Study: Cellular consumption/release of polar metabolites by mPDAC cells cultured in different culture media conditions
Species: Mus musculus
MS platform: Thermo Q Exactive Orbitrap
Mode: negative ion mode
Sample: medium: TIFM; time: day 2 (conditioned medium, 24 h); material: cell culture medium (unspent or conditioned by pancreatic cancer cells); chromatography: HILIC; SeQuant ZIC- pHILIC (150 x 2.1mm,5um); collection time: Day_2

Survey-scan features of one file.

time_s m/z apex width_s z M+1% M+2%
330 164.066 3.6e4 8 - - -
330 583.274 2.8e4 22 1 57 -
330 112.018 2.6e4 13 - - -
330 112.041 2.0e4 50 - - -
331 342.990 7.4e4 13 - - -
331 509.118 4.4e4 11 - - -
331 365.050 4.1e4 18 - - -
331 438.979 4.0e4 20 - - -
331 443.028 3.2e4 19 - - -
331 128.998 2.8e4 50 - - -
332 409.148 1.2e5 16 - - -
332 327.047 1.0e5 19 - - -
332 170.033 3.1e4 17 - - -
332 371.012 2.9e4 23 - - -
332 244.061 2.6e4 31 - - -
332 446.999 2.6e4 18 - - -
332 541.226 2.2e4 24 - - -
333 245.069 6.5e4 17 - - -
333 502.995 5.4e4 18 1 22 -
333 110.026 2.3e4 27 - - -
333 570.262 2.1e4 19 - - -
334 475.118 7.8e4 14 1 23 -
334 381.010 5.5e4 22 - - -
336 76.971 1.6e5 23 - - -
336 181.052 6.0e4 13 - - -
336 135.946 5.7e4 31 - - -
336 265.077 5.2e4 17 - - -
337 325.047 7.1e4 17 2 25 -
337 159.483 3.4e4 32 - - -
337 326.044 2.5e4 14 - - -
337 248.082 2.3e4 19 - - -
338 192.035 2.0e4 25 - - -
338 334.951 2.0e4 8 - - -
339 392.144 1.4e5 11 1 16 -
339 231.046 1.1e5 18 1 10 -
339 270.891 3.8e4 19 - - -
339 402.119 3.6e4 13 - - -
339 104.004 2.1e4 29 - - -
340 273.885 1.1e5 35 - - -
340 386.124 1.0e5 13 1 17 -
340 163.063 3.7e4 32 - - -
340 137.942 2.7e4 14 - - -
342 196.030 8.6e4 17 - - -
342 405.013 4.3e4 16 - - -
342 310.905 3.7e4 31 - - -
342 414.879 3.0e4 26 - - -
342 337.901 2.4e4 27 - - -
343 209.117 8.5e4 18 - - -
343 178.019 6.2e4 18 - - -
343 485.137 2.6e4 24 - - -
343 499.153 2.4e4 12 - - -
343 185.058 2.3e4 18 - - -
344 350.864 9.2e4 17 1 31 -
344 119.051 6.7e4 14 - - -
345 423.958 3.1e4 8 - - -
345 400.017 2.7e4 10 - - -
345 234.923 2.0e4 23 - - -
346 322.039 2.2e5 14 1 13 8
346 170.998 2.1e5 131 - - -
346 316.019 1.8e5 13 1 14 11
346 76.971 1.7e5 44 - - -
346 74.024 5.7e4 14 - - -
346 198.026 3.6e4 13 - - -
346 358.883 2.9e4 14 - - -
346 167.059 2.2e4 45 - - -
348 126.021 1.3e5 18 - - -
348 379.104 1.2e5 17 - - -
348 196.905 1.0e5 36 - - -
348 332.014 8.5e4 13 - - -
348 174.956 8.1e4 30 - - -
348 411.093 7.9e4 19 - - -
348 91.041 7.9e4 17 - - -
348 252.886 7.8e4 27 - - -
348 343.075 6.6e4 31 1 30 -
348 158.047 6.4e4 18 - - -
348 147.069 5.9e4 17 - - -
348 284.112 4.5e4 11 - - -
348 277.966 3.7e4 20 - - -
348 94.990 2.2e4 24 - - -
348 109.059 2.2e4 17 - - -
348 93.048 2.1e4 12 - - -
349 131.038 1.2e5 17 - - -
349 135.026 8.8e4 15 - - -
349 254.884 7.6e4 33 - - -
349 201.115 2.9e4 24 - - -
349 140.073 2.7e4 35 - - -
349 93.010 2.1e4 19 - - -
350 106.051 4.1e4 17 - - -
350 278.092 3.9e4 13 - - -
350 78.920 3.0e4 25 - - -
351 104.044 6.6e4 18 - - -
351 451.076 3.9e4 11 - - -
351 416.945 3.4e4 14 - - -
351 337.030 2.7e4 18 - - -
351 143.036 2.6e4 13 - - -
352 234.958 7.5e4 17 - - -
352 208.936 7.2e4 34 - - -
352 135.037 4.6e4 17 - - -
352 135.025 3.7e4 17 - - -
352 207.006 3.2e4 10 - - -
352 373.166 2.5e4 13 - - -
352 137.988 2.5e4 42 - - -
352 257.927 2.3e4 26 - - -
354 308.999 1.8e5 19 - - -
354 271.072 1.4e5 15 1 15 -
354 315.036 1.3e5 13 - - -
354 173.959 9.9e4 37 - - -
354 412.973 2.9e4 14 - - -
354 334.952 2.2e4 7 - - -
354 223.966 2.1e4 17 - - -
354 346.122 2.0e4 8 - - -
355 197.007 9.8e4 20 - - -
355 147.031 2.7e4 17 - - -
355 298.071 2.7e4 13 - - -
355 86.000 2.1e4 15 - - -
356 136.029 1.7e5 17 - - -
356 337.018 7.7e4 14 - - -
356 94.985 4.8e4 7 - - -
356 250.953 4.1e4 14 - - -
357 135.027 1.0e5 15 - - -
357 423.919 3.4e4 8 - - -
357 135.048 2.9e4 14 - - -
357 135.016 2.6e4 13 - - -
357 135.019 2.5e4 15 - - -
357 170.084 2.4e4 32 - - -
357 228.688 2.3e4 5 - - -
357 309.998 2.1e4 11 - - -
358 336.901 1.1e5 37 - - -
358 219.015 6.8e4 20 - - -
358 356.978 2.1e4 14 - - -
359 135.039 7.6e4 6 - - -
359 233.926 2.7e4 26 - - -
359 160.063 2.2e4 9 - - -
361 205.073 3.7e4 11 - - -
362 444.944 1.3e5 14 - - -
362 201.059 6.4e4 26 - - -
362 443.948 4.2e4 5 - - -
362 149.065 2.7e4 13 - - -
362 242.105 2.3e4 27 - - -
363 287.992 2.2e5 13 - - -
363 232.927 1.2e5 37 - - -
363 273.987 1.1e5 13 - - -
363 272.975 6.1e4 8 - - -
363 266.128 5.0e4 5 - - -
363 138.972 3.2e4 15 - - -
363 92.471 3.2e4 6 - - -
364 291.998 2.1e5 13 - - -
364 365.970 1.2e5 13 - - -
364 154.949 1.0e5 18 - - -
364 102.057 7.1e4 9 - - -
364 262.992 6.6e4 12 - - -
364 447.954 4.3e4 6 - - -
364 347.959 4.3e4 8 - - -
364 196.912 4.0e4 20 - - -
365 269.981 1.5e5 16 - - -
365 130.083 1.1e5 9 - - -
367 304.055 2.4e5 12 - - -
367 348.956 1.4e5 11 - - -
367 289.988 1.1e5 14 - - -
367 271.977 8.2e4 12 - - -
367 368.963 7.2e4 6 - - -
367 214.021 7.0e4 16 - - -
367 188.427 4.4e4 8 - - -
367 167.005 3.8e4 6 - - -
367 113.227 3.6e4 7 - - -
368 89.042 1.2e5 5 - - -
368 92.045 1.2e5 13 - - -
368 367.966 1.1e5 12 - - -
368 92.028 7.7e4 5 - - -
368 753.675 6.9e4 20 - - -
368 166.083 6.4e4 34 - - -
368 93.041 6.3e4 9 - - -
368 463.857 6.0e4 12 - - -
368 89.044 5.4e4 7 - - -
368 350.359 5.4e4 7 - - -
368 131.085 5.3e4 11 - - -
368 237.007 4.0e4 9 - - -
369 193.000 2.4e5 21 - - -
369 89.036 2.0e5 19 - - -
369 423.960 1.2e5 8 - - -
369 637.912 1.2e5 16 - - -
369 369.976 1.1e5 13 - - -
369 136.108 1.0e5 15 - - -
369 159.539 7.7e4 6 - - -
369 192.003 6.5e4 9 - - -
369 237.872 6.2e4 16 - - -
369 216.296 5.8e4 19 - - -
369 250.853 5.7e4 8 - - -
369 138.014 4.9e4 7 - - -
369 81.553 3.9e4 9 - - -
370 118.032 2.4e5 15 - - -
370 89.031 2.1e5 20 - - -
370 306.060 1.8e5 13 - - -
370 159.480 1.6e5 11 - - -
370 221.007 6.5e4 18 - - -
370 264.922 6.5e4 15 - - -
370 301.902 6.3e4 8 - - -
370 117.035 6.3e4 19 - - -
370 74.844 5.7e4 14 - - -
370 128.692 5.7e4 9 - - -
